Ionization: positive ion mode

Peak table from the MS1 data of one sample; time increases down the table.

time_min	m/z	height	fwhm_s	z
15.31	445.119	4.1e1	4	-
15.31	313.901	3.9e1	6	-
15.31	291.253	3.7e1	15	-
15.31	140.997	1.5e2	54	-
15.31	559.121	1.5e2	7	-
15.31	549.507	1.5e2	13	-
15.31	570.180	1.3e2	5	-
15.31	596.593	1.1e2	18	-
15.31	567.549	9.6e1	11	-
15.31	441.339	7.2e1	5	-
15.31	110.020	7.0e1	58	-
15.31	499.496	7.0e1	19	-
15.31	599.505	6.9e1	8	-
15.31	557.164	6.9e1	5	-
15.31	684.609	6.7e1	11	-
15.31	245.881	6.7e1	20	-
15.31	141.959	6.5e1	4	-
15.31	286.904	6.4e1	19	-
15.31	355.066	6.3e1	5	-
15.31	654.586	6.1e1	4	-
15.31	486.390	5.6e1	8	-
15.31	158.971	5.1e1	3	-
15.31	472.479	4.9e1	3	-
15.31	443.337	4.8e1	5	-
15.31	513.400	4.8e1	4	-
15.31	503.104	4.6e1	5	-
15.31	258.905	3.5e1	4	-
15.32	537.144	1.4e2	6	1
15.32	622.600	1.3e2	6	1
15.32	582.573	1.2e2	4	-
15.32	648.620	1.0e2	20	-
15.32	702.522	9.5e1	28	-
15.32	593.569	9.0e1	20	-
15.32	223.066	7.5e1	5	-
15.32	621.598	7.2e1	6	-
15.32	487.378	6.9e1	7	-
15.32	676.643	6.2e1	6	-
15.32	575.100	6.1e1	5	-
15.32	678.654	6.0e1	4	-
15.32	412.382	5.9e1	37	-
15.32	561.120	5.6e1	5	-
15.32	571.170	5.0e1	5	-
15.32	655.581	4.8e1	4	-
15.32	686.647	4.2e1	7	-
15.32	420.348	4.0e1	9	-
15.32	522.134	3.9e1	3	-
15.32	377.308	3.4e1	8	-
15.33	113.018	1.3e2	48	-
15.33	660.624	8.2e1	17	1
15.33	445.318	7.8e1	7	-
15.33	527.526	6.6e1	13	-
15.33	434.365	5.4e1	3	-
15.33	593.267	4.9e1	6	-
15.34	586.509	1.4e2	6	-
15.34	467.428	1.0e2	19	-
15.34	442.434	8.4e1	8	-
15.34	454.358	7.7e1	9	-
15.34	662.648	6.7e1	5	-
15.34	543.454	6.7e1	8	-
15.34	485.374	6.4e1	6	-
15.34	601.536	6.0e1	4	-
15.34	541.439	5.3e1	12	-
15.34	419.331	3.7e1	4	-
15.35	464.415	1.4e2	27	-
15.35	526.423	1.2e2	7	-
15.35	424.370	1.1e2	12	-
15.35	100.013	8.9e1	45	-
15.35	656.581	7.3e1	7	-
15.35	435.360	6.3e1	27	-
15.35	394.343	5.2e1	7	-
15.35	461.368	5.1e1	3	-
15.35	441.415	5.0e1	7	-
15.35	712.606	4.4e1	5	-
15.35	716.528	3.8e1	5	-
15.36	572.498	1.5e2	6	-
15.36	531.455	1.0e2	7	-
15.36	543.465	7.2e1	4	-
15.36	658.621	6.7e1	7	-
15.36	111.280	6.4e1	28	-
15.36	101.509	5.8e1	44	-
15.36	453.784	4.6e1	12	-
15.36	700.666	4.4e1	5	-
15.36	441.420	4.4e1	5	-
15.36	241.885	4.1e1	4	-
15.36	407.334	3.8e1	21	-
15.36	117.964	3.4e1	38	-
15.36	687.649	3.3e1	7	-
15.37	186.982	1.4e2	57	-
15.37	563.527	1.3e2	4	-
15.37	650.641	8.1e1	9	-
15.37	621.588	7.6e1	6	-
15.37	568.470	7.1e1	8	-
15.37	473.360	5.6e1	5	-
15.37	514.525	5.1e1	10	-
15.37	256.915	4.6e1	10	-
15.37	429.309	4.0e1	5	-
15.37	113.966	3.9e1	4	-
15.37	540.438	1.1e2	7	-
15.37	453.413	9.3e1	6	-
15.37	463.395	7.7e1	13	-
15.37	485.482	7.2e1	21	-
15.37	611.616	4.8e1	5	-
15.37	569.580	4.5e1	5	-
15.37	619.427	4.0e1	6	-
15.37	444.346	3.8e1	6	-
15.37	400.387	3.5e1	7	-
15.38	423.350	9.4e1	16	-
15.38	426.405	7.5e1	5	-
15.38	459.345	7.0e1	7	-
15.38	515.421	6.9e1	5	-
15.38	656.593	6.6e1	4	-
15.38	425.369	6.2e1	9	-
15.38	645.599	6.0e1	17	-
15.38	439.390	6.0e1	7	-
15.38	702.680	4.2e1	6	-
15.38	414.400	3.4e1	6	-
15.39	594.584	1.5e2	7	-
15.39	476.409	1.2e2	9	-
15.39	596.591	1.1e2	5	1
15.39	545.477	9.7e1	10	-
15.39	408.355	8.0e1	14	-
15.39	668.589	4.6e1	6	-
15.39	672.509	4.2e1	3	-
15.39	472.380	3.9e1	3	-
15.39	383.334	3.8e1	6	-
15.40	481.448	1.4e2	13	-
15.40	456.447	1.2e2	36	-
15.40	571.470	1.0e2	15	-
15.40	631.576	8.0e1	15	-
15.40	640.565	7.3e1	6	-
15.40	379.306	5.1e1	4	-
15.40	692.680	4.6e1	3	-
15.40	760.561	4.3e1	6	-
15.40	291.250	3.9e1	5	-
15.41	498.394	1.1e2	8	-
15.41	422.364	9.1e1	17	-
15.41	449.382	5.7e1	4	-
15.41	619.435	3.9e1	4	-
15.41	716.681	3.4e1	7	-
15.42	636.617	1.1e2	6	-
15.42	476.416	1.1e2	9	-
15.42	436.378	9.9e1	9	-
15.42	554.447	8.7e1	12	-
15.42	649.630	7.4e1	12	-
15.42	357.256	5.1e1	5	-
15.42	659.618	4.4e1	5	-
15.42	114.017	4.0e1	33	-
15.42	568.562	1.4e2	28	-
15.42	502.430	1.3e2	13	-
15.42	593.563	1.1e2	5	-
15.42	619.583	9.6e1	14	-
15.42	463.387	8.9e1	5	-
15.42	451.392	8.3e1	9	-
15.42	676.652	7.7e1	4	1
15.42	471.462	6.7e1	10	-
15.42	459.338	5.2e1	4	-
15.42	363.278	4.5e1	5	-
15.42	368.310	4.1e1	5	-
15.43	493.448	1.3e2	4	-
15.43	559.489	1.2e2	17	-
15.43	598.509	1.1e2	10	-
15.43	479.431	1.1e2	31	-
15.43	599.517	8.1e1	10	-
15.43	474.395	8.0e1	21	-
15.43	485.379	7.5e1	9	-
15.43	489.413	6.7e1	6	-
15.43	556.562	5.6e1	5	-
15.43	790.567	5.4e1	7	-
15.43	453.776	5.2e1	6	-
15.43	392.318	4.7e1	5	-
15.43	444.447	4.3e1	8	-
15.43	663.448	4.0e1	14	-
15.43	444.336	3.7e1	5	-
15.44	141.985	1.5e2	31	-
15.44	556.467	1.4e2	11	-
15.44	465.407	9.7e1	13	-
15.44	488.410	9.2e1	13	-
15.44	142.993	6.9e1	46	-
15.44	472.480	6.0e1	7	-
15.44	500.505	6.0e1	11	-
15.44	428.412	5.3e1	21	-
15.44	625.513	3.8e1	3	-
15.44	103.960	3.4e1	13	-
15.44	383.210	3.4e1	5	-
15.45	438.389	1.4e2	6	-
15.45	658.497	1.1e2	15	-
15.45	469.439	8.7e1	4	-
15.45	460.383	6.2e1	10	-
15.45	542.554	5.5e1	4	-
15.45	393.314	4.1e1	8	-
15.45	685.616	3.6e1	4	-
15.46	539.528	1.4e2	5	-
15.46	424.371	1.1e2	3	-
15.46	635.614	8.4e1	36	-
15.46	601.529	8.2e1	6	-
15.46	401.279	7.8e1	2	-
15.46	145.960	7.6e1	4	-
15.46	603.555	7.5e1	4	-
15.46	670.593	7.3e1	7	-
15.46	515.413	6.2e1	6	-
15.46	501.401	5.8e1	11	-
15.46	486.496	5.2e1	10	-
15.46	172.986	3.4e1	4	-
15.47	662.640	1.1e2	24	1
15.47	421.348	7.2e1	7	-
15.47	582.479	6.3e1	6	-
15.47	471.354	4.6e1	4	-
15.47	398.366	4.0e1	9	-
15.47	533.352	3.8e1	4	-
15.47	458.354	3.4e1	3	-
15.48	542.448	1.5e2	13	-
15.48	648.619	1.2e2	10	-
15.48	271.272	1.1e2	6	-
15.48	575.513	1.0e2	3	-
15.48	540.437	7.8e1	3	-
15.48	485.477	7.2e1	6	-
15.48	555.460	6.0e1	4	-
15.48	597.610	5.9e1	4	-
15.48	577.535	1.3e2	16	-
15.48	595.575	9.7e1	4	-
15.48	284.910	9.1e1	38	-
15.48	664.658	7.8e1	5	-
15.48	658.609	7.7e1	11	-
15.48	439.393	7.0e1	7	-
15.48	394.339	6.4e1	8	-
15.48	500.499	5.8e1	5	-
15.48	528.536	5.4e1	5	-
15.48	433.340	5.3e1	4	-
15.48	377.317	4.4e1	7	-
15.48	611.507	4.3e1	4	-
15.48	751.494	3.4e1	4	-
15.49	440.352	1.4e2	10	-
15.49	271.276	1.2e2	6	-
15.49	702.524	1.1e2	5	1
15.49	642.567	1.1e2	5	-
15.49	474.400	8.0e1	6	-
15.49	459.346	6.3e1	4	-
15.50	511.494	1.5e2	19	-
15.50	476.413	1.3e2	10	-
15.50	483.462	1.2e2	18	-
15.50	529.428	1.0e2	13	-
15.50	514.428	7.9e1	14	-
15.50	146.981	6.3e1	4	-
15.50	639.643	5.1e1	5	-
15.51	568.568	1.3e2	9	-
15.51	545.469	1.1e2	8	-
15.51	615.515	1.0e2	6	-
15.51	469.439	1.0e2	3	-
15.51	440.414	9.9e1	14	-
15.51	585.496	8.9e1	8	-
15.51	442.433	7.3e1	7	-
15.51	654.579	7.0e1	9	-
15.51	682.608	6.6e1	10	-
15.51	596.495	6.5e1	3	-
15.51	447.357	6.4e1	17	-
15.51	486.384	4.5e1	3	-
15.51	577.383	4.5e1	5	-
15.51	630.453	4.0e1	5	-
15.51	525.402	3.4e1	4	-
15.52	571.479	1.1e2	4	-
15.52	607.589	1.1e2	5	-
15.52	461.377	6.2e1	9	-
15.52	499.392	5.5e1	4	-
15.52	245.884	5.4e1	6	-
15.52	302.902	4.8e1	6	-
15.52	363.287	4.4e1	4	-
15.52	351.270	3.9e1	5	-
15.52	730.538	3.7e1	5	-
15.52	430.435	3.4e1	15	-
15.53	401.287	8.1e1	5	-
15.53	623.605	8.0e1	6	-
15.53	570.595	3.6e1	5	-
15.53	642.574	1.1e2	4	-
15.53	454.357	7.9e1	5	-
15.53	515.423	7.3e1	4	-
15.53	597.601	6.5e1	9	-
15.53	412.376	5.1e1	11	-
15.53	427.386	4.8e1	7	-
15.53	660.471	3.5e1	3	-
15.53	617.438	3.4e1	4	-
15.53	367.313	3.3e1	7	-
15.54	481.443	1.5e2	8	-
15.54	542.441	1.5e2	4	-
15.54	493.447	1.3e2	7	-
15.54	621.599	9.5e1	12	-
15.54	664.647	9.0e1	5	-
15.54	428.419	5.7e1	5	-
15.54	597.477	5.2e1	7	-
15.54	790.586	4.9e1	5	-
15.55	516.441	1.4e2	17	-
15.55	636.616	1.2e2	5	-
15.55	462.394	8.5e1	7	-
15.55	633.601	8.3e1	22	-
15.55	443.330	6.7e1	14	-
15.55	663.456	5.3e1	6	-
15.55	511.385	4.8e1	3	-
15.55	291.254	3.5e1	9	-
15.56	596.595	1.5e2	19	-
15.56	702.511	9.1e1	3	-
15.56	485.371	7.7e1	6	-
15.56	460.375	6.0e1	7	-
15.56	583.479	5.2e1	3	-
15.56	172.987	3.4e1	3	-
15.57	612.533	1.1e2	3	-
15.57	489.408	7.5e1	6	-
15.57	649.615	7.4e1	9	-
15.57	659.613	6.5e1	5	-
15.57	746.538	6.4e1	7	-
15.57	704.676	4.6e1	11	-
15.57	420.355	4.0e1	6	-
15.57	673.507	3.6e1	5	-
15.57	685.630	3.5e1	7	-
15.58	505.446	1.1e2	21	-
15.58	467.427	1.1e2	24	-
15.58	664.653	9.3e1	4	-
15.58	690.658	8.4e1	5	-
15.58	461.369	7.5e1	4	-
15.58	366.313	7.1e1	5	-
15.58	514.519	6.7e1	11	-
15.58	584.590	6.1e1	5	-
15.58	357.254	5.7e1	6	-
15.58	556.575	5.3e1	5	-
15.58	282.273	5.3e1	8	-
15.58	472.476	5.0e1	7	-
15.58	444.335	4.1e1	5	-
15.59	507.464	1.5e2	16	-
15.59	512.404	9.6e1	22	-
15.59	609.602	9.1e1	4	-
15.59	527.413	7.8e1	11	-
15.59	661.614	6.5e1	3	-
15.59	429.312	5.6e1	11	-
15.59	391.289	5.4e1	4	-
15.59	419.329	4.8e1	13	-
15.59	409.350	4.8e1	20	-
15.59	619.419	3.6e1	6	-
15.59	445.319	9.5e1	8	-
15.59	366.318	7.7e1	19	-
15.59	486.488	6.8e1	15	-
15.59	282.281	6.4e1	8	-
15.59	726.648	4.8e1	5	-
15.59	419.322	4.4e1	7	-
15.60	464.413	1.5e2	34	-
15.60	624.621	1.2e2	7	-
15.60	223.989	9.8e1	31	1
15.60	488.411	9.1e1	17	-
15.60	485.481	7.7e1	12	-
15.60	613.521	6.8e1	6	-
15.60	420.347	5.0e1	13	-
15.60	406.336	4.5e1	6	-
15.60	453.779	3.6e1	3	-
15.61	467.420	1.1e2	5	-
15.61	672.630	8.4e1	5	-
15.61	652.643	7.9e1	6	-
15.61	442.434	7.4e1	8	-
15.61	654.575	6.5e1	5	-
15.61	499.397	6.0e1	4	-
15.61	704.527	3.5e1	6	-
15.62	684.588	8.2e1	5	-
15.62	637.629	7.4e1	10	-
15.62	426.398	6.9e1	16	-
15.62	500.508	6.0e1	6	-
15.62	672.507	4.9e1	3	-
15.62	677.652	4.3e1	7	-
15.62	706.696	3.9e1	10	-
15.62	241.883	3.7e1	4	-
15.62	352.300	3.3e1	4	-
15.63	424.372	1.3e2	6	-
15.63	541.541	1.0e2	11	-
15.63	670.588	8.7e1	6	-
15.63	437.373	7.5e1	35	-
15.63	439.386	7.3e1	8	-
15.63	572.414	7.3e1	8	-
15.63	446.362	6.5e1	8	-
15.63	409.354	5.8e1	5	-
15.63	412.382	5.7e1	3	-
15.63	569.470	5.3e1	6	-
15.64	619.582	1.1e2	12	-
15.64	453.410	9.2e1	9	-
15.64	411.359	7.1e1	18	-
15.64	696.620	6.9e1	17	-
15.64	690.665	6.6e1	3	-
15.64	391.281	6.4e1	14	-
15.64	431.333	5.0e1	5	-
15.64	382.329	3.5e1	8	-
15.64	584.501	1.5e2	9	-
15.64	587.513	1.1e2	13	-
15.64	642.580	1.0e2	4	-
15.64	664.641	9.3e1	5	-
15.64	440.413	8.4e1	6	-
15.64	682.607	7.7e1	7	-
15.64	627.554	7.6e1	8	-
15.64	542.552	7.5e1	6	-
15.64	451.389	7.5e1	5	-
15.64	245.881	5.7e1	16	-
15.64	432.349	4.1e1	13	-
15.64	158.965	3.6e1	6	-
15.64	241.886	3.4e1	9	-
15.65	582.583	1.3e2	9	1
15.65	483.464	1.2e2	6	-
15.65	445.325	9.8e1	7	-
